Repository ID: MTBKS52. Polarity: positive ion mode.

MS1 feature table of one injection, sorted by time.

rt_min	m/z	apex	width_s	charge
0.93	1033.305	2.7e1	2	-
0.94	324.062	5.6e1	2	-
0.94	696.720	4.4e1	3	-
0.94	351.070	2.8e1	3	-
0.95	134.046	6.7e1	12	-
0.95	462.186	6.4e1	4	-
0.95	261.039	3.7e1	3	-
0.95	1039.334	2.3e1	2	-
0.96	738.144	7.0e1	3	-
0.96	805.181	6.3e1	5	-
0.96	739.147	5.7e1	3	-
0.96	576.100	3.2e1	6	-
0.96	477.158	2.9e1	5	-
0.96	645.157	2.8e1	3	-
0.96	185.010	6.5e1	3	-
0.96	613.156	6.1e1	5	-
0.96	332.134	4.3e1	4	-
0.96	1544.333	3.9e1	2	-
0.97	499.111	6.9e1	3	-
0.97	119.092	4.6e1	2	-
0.97	279.039	3.1e1	7	-
0.97	304.155	2.9e1	5	-
0.97	314.085	2.5e1	5	-
0.97	138.058	2.3e1	5	-
0.97	1216.181	2.0e1	6	-
0.98	553.056	5.3e1	7	-
0.98	799.122	5.3e1	5	-
0.98	455.004	4.7e1	5	-
0.98	363.004	2.2e1	4	-
0.99	1239.184	6.1e1	4	-
0.99	798.126	3.0e1	6	-
0.99	1375.127	2.6e1	5	-
0.99	219.032	2.4e1	5	-
1.00	860.124	4.1e1	6	-
1.00	897.078	3.6e1	6	-
1.00	565.059	3.6e1	5	-
1.00	174.892	2.5e1	5	-
1.00	509.026	2.3e1	4	-
1.01	499.117	5.1e1	7	-
1.01	305.134	2.9e1	9	-
1.01	278.039	1.7e1	4	-
1.01	448.166	3.1e1	7	-
1.01	463.061	3.0e1	3	-
1.01	775.133	1.6e1	4	-
1.02	843.137	3.0e1	4	-
1.02	354.102	2.6e1	2	-
1.02	105.111	2.1e1	11	-
1.02	652.931	1.8e1	7	-
1.03	280.948	7.1e1	3	-
1.03	244.989	4.0e1	4	-
1.04	569.120	4.9e1	8	-
1.04	396.039	4.3e1	15	-
1.04	501.029	1.7e1	4	-
1.05	738.153	3.9e1	4	-
1.05	247.038	3.0e1	4	-
1.05	836.113	2.6e1	5	-
1.05	837.147	2.2e1	4	-
1.06	433.024	1.8e1	7	-
1.07	335.069	4.3e1	5	-
1.07	486.059	1.4e1	6	-
1.07	495.009	3.0e1	4	-
1.08	519.001	2.1e1	4	-
1.08	157.016	1.8e1	4	-
1.08	189.040	1.3e1	6	-
1.09	261.042	2.8e1	4	-
1.10	113.963	1.3e1	5	-
1.10	576.098	1.3e1	7	-
1.11	169.015	5.6e1	6	-
1.11	143.037	2.1e1	8	-
1.12	244.988	3.5e1	3	-
1.12	544.130	2.0e1	8	-
1.12	184.070	1.9e1	5	-
1.12	348.071	3.3e1	4	-
1.12	384.079	2.5e1	3	-
1.12	138.060	1.3e1	4	-
1.13	141.021	1.6e1	6	-
1.14	265.013	3.6e1	5	-
1.15	322.968	2.2e1	5	-
1.15	157.012	2.2e1	9	-
1.15	277.119	1.8e1	4	-
1.15	306.003	1.4e1	5	-
1.17	275.991	3.5e1	8	-
1.17	145.053	1.4e1	4	-
1.18	139.041	2.4e1	7	-
1.18	361.982	2.2e1	3	-
1.19	435.015	1.5e1	3	-
1.21	325.043	6.3e1	3	-
1.21	314.075	2.9e1	5	-
1.21	128.953	1.3e1	11	-
1.22	157.016	2.1e1	6	-
1.23	123.053	1.6e1	2	-
1.23	264.021	1.9e1	5	-
1.24	396.030	3.4e1	5	-
1.24	455.103	2.2e1	5	-
1.24	141.958	1.8e1	7	-
1.24	113.963	1.5e1	3	-
1.25	275.997	3.4e1	9	-
1.26	427.095	3.4e1	4	-
1.27	169.013	2.0e1	4	-
1.28	516.993	1.9e1	2	-
